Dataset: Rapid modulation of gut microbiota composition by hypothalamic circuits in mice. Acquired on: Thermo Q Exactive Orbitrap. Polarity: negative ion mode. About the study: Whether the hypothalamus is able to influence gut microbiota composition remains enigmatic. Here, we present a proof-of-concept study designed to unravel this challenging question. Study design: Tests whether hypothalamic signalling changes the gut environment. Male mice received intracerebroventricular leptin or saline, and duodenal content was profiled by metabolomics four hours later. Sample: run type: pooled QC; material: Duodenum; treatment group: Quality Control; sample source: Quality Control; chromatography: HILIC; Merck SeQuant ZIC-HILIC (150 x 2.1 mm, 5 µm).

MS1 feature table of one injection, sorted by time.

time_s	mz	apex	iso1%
179	79.958	1.2e5	-
179	273.109	9.6e4	-
179	229.010	8.9e4	-
179	145.925	3.5e4	-
179	209.067	3.1e4	-
179	133.997	2.8e4	-
182	231.099	5.8e5	-
182	512.285	5.7e5	-
182	159.031	4.6e5	-
182	172.911	4.5e5	-
182	162.057	3.9e5	-
182	193.036	1.3e5	-
182	267.075	9.6e4	-
182	136.993	8.7e4	-
182	294.094	8.7e4	-
185	128.070	1.2e5	-
189	512.229	1.9e5	32
189	246.992	9.8e4	-
189	153.021	8.4e4	-
192	453.286	2.9e4	-
195	394.297	4.1e5	-
195	66.010	4.0e5	-
195	305.081	3.9e5	-
195	409.150	1.9e5	-
195	373.173	1.8e5	-
195	436.169	1.8e5	-
195	164.837	1.8e5	-
195	433.208	1.2e5	-
195	255.822	7.9e4	-
195	257.819	7.4e4	-
195	244.986	3.5e4	-
195	194.104	3.5e4	-
195	213.000	2.5e4	-
198	221.013	5.9e5	-
198	241.012	5.4e5	26
198	87.009	5.3e5	-
198	183.007	5.2e5	-
198	275.023	4.6e5	-
198	231.932	3.9e5	-
198	287.000	3.9e5	-
198	161.047	3.6e5	-
198	130.931	3.5e5	-
198	247.003	3.5e5	-
198	84.010	3.3e5	-
198	302.136	3.2e5	-
198	494.258	3.1e5	32
198	144.925	2.9e5	-
198	174.024	2.7e5	-
198	310.932	2.5e5	-
198	333.007	2.4e5	-
198	63.993	2.3e5	-
198	265.148	2.3e5	-
198	88.989	2.3e5	-
198	545.278	2.2e5	-
198	531.299	2.1e5	-
198	130.052	2.1e5	-
198	145.052	2.0e5	-
198	160.063	2.0e5	-
198	445.208	1.9e5	-
198	508.328	1.8e5	-
198	136.893	1.8e5	-
198	133.052	1.7e5	-
198	221.031	1.7e5	-
198	312.929	1.6e5	-
198	107.995	1.6e5	-
198	528.264	1.6e5	-
198	320.117	1.5e5	-
198	311.169	1.5e5	-
198	72.993	1.5e5	-
198	429.214	1.4e5	-
198	338.112	1.4e5	-
198	100.005	1.4e5	-
198	118.905	1.3e5	-
198	208.986	1.3e5	-
198	99.010	1.3e5	-
198	325.184	1.2e5	-
198	216.981	1.2e5	-
198	225.045	1.2e5	-
198	199.039	1.2e5	-
198	84.944	1.0e5	-
198	259.022	9.2e4	-
198	527.268	9.0e4	-
198	181.052	8.7e4	-
198	268.005	8.6e4	-
198	125.001	8.4e4	-
198	114.021	8.2e4	-
198	329.191	7.9e4	-
198	138.972	7.9e4	-
198	164.013	7.4e4	-
198	165.020	7.3e4	-
198	137.000	6.9e4	-
198	158.011	6.8e4	-
198	191.020	6.6e4	-
198	135.896	6.6e4	-
198	112.983	6.4e4	-
198	179.039	6.2e4	-
198	155.000	6.0e4	-
198	179.003	5.5e4	-
198	171.067	5.4e4	-
198	120.903	4.9e4	-
198	188.011	4.6e4	-
198	172.942	4.5e4	-
198	169.015	4.3e4	-
198	154.016	4.2e4	-
202	296.982	5.2e5	-
202	235.049	5.1e5	-
202	220.963	4.4e5	-
202	164.987	4.4e5	-
202	515.287	3.2e5	-
202	159.031	2.5e5	-
202	238.022	2.3e5	-
202	144.993	2.0e5	-
202	218.997	1.9e5	-
202	510.289	1.7e5	-
202	82.947	1.4e5	-
202	166.016	1.4e5	-
202	237.046	1.2e5	-
202	61.986	1.2e5	-
202	695.468	1.0e5	44
202	156.006	1.0e5	-
202	139.005	1.0e5	-
202	62.985	9.8e4	-
202	69.009	9.2e4	-
202	273.008	9.2e4	-
202	339.200	8.5e4	-
202	122.977	8.4e4	-
202	444.207	7.7e4	-
202	393.195	6.9e4	-
202	96.961	6.7e4	-
202	723.499	6.5e4	58
202	162.895	6.3e4	-
202	135.028	5.4e4	-
202	152.997	5.3e4	-
202	287.125	5.2e4	-
202	697.483	4.8e4	-
202	155.047	4.7e4	-
202	174.042	4.6e4	-
202	203.057	4.0e4	-
202	143.036	3.6e4	-
205	144.068	2.6e5	-
205	262.068	2.5e5	-
205	318.113	1.6e5	-
205	188.065	1.1e5	-
205	190.019	4.1e4	-
205	301.016	3.8e4	-
205	228.902	3.5e4	-
205	179.057	2.1e4	-
208	132.869	5.5e5	-
208	187.020	4.4e5	7
208	467.192	4.3e5	23
208	687.356	3.0e5	35
208	170.047	1.8e5	-
208	195.812	1.4e5	-
208	189.054	9.4e4	-
208	399.166	4.0e4	-
208	99.927	3.1e4	-
211	182.998	3.1e5	-
211	131.036	2.5e5	-
211	229.005	2.2e5	-
211	239.077	1.9e5	-
211	268.031	1.6e5	-
211	236.005	1.0e5	-
211	263.038	8.5e4	-
211	61.990	7.7e4	-
211	150.002	4.5e4	-
211	182.023	4.4e4	-
211	232.046	4.0e4	-
211	286.041	3.5e4	-
211	492.226	3.3e4	-
211	666.164	3.0e4	-
215	187.862	2.5e5	-
215	189.859	1.5e5	-
215	247.063	1.1e5	-
215	113.026	8.0e4	-
218	414.065	1.4e5	-
218	378.159	9.9e4	-
218	485.166	6.1e4	-
218	387.046	5.9e4	-
218	333.029	5.3e4	-
218	161.027	5.3e4	-
218	115.022	4.0e4	-
221	131.047	4.4e5	-
221	90.982	1.6e5	-
221	330.024	1.1e5	-
221	850.369	8.2e4	-
221	148.025	8.0e4	-
221	155.875	6.6e4	-
221	296.081	5.3e4	-
221	137.000	5.0e4	-
221	393.065	4.0e4	-
221	329.147	3.7e4	-
221	89.028	3.5e4	-
221	157.873	2.8e4	-
221	497.989	2.3e4	-
225	182.983	3.9e5	-
225	136.864	2.7e5	-
225	671.466	1.2e5	48
225	699.499	1.1e5	41
225	217.084	1.1e5	-
225	186.026	7.4e4	-
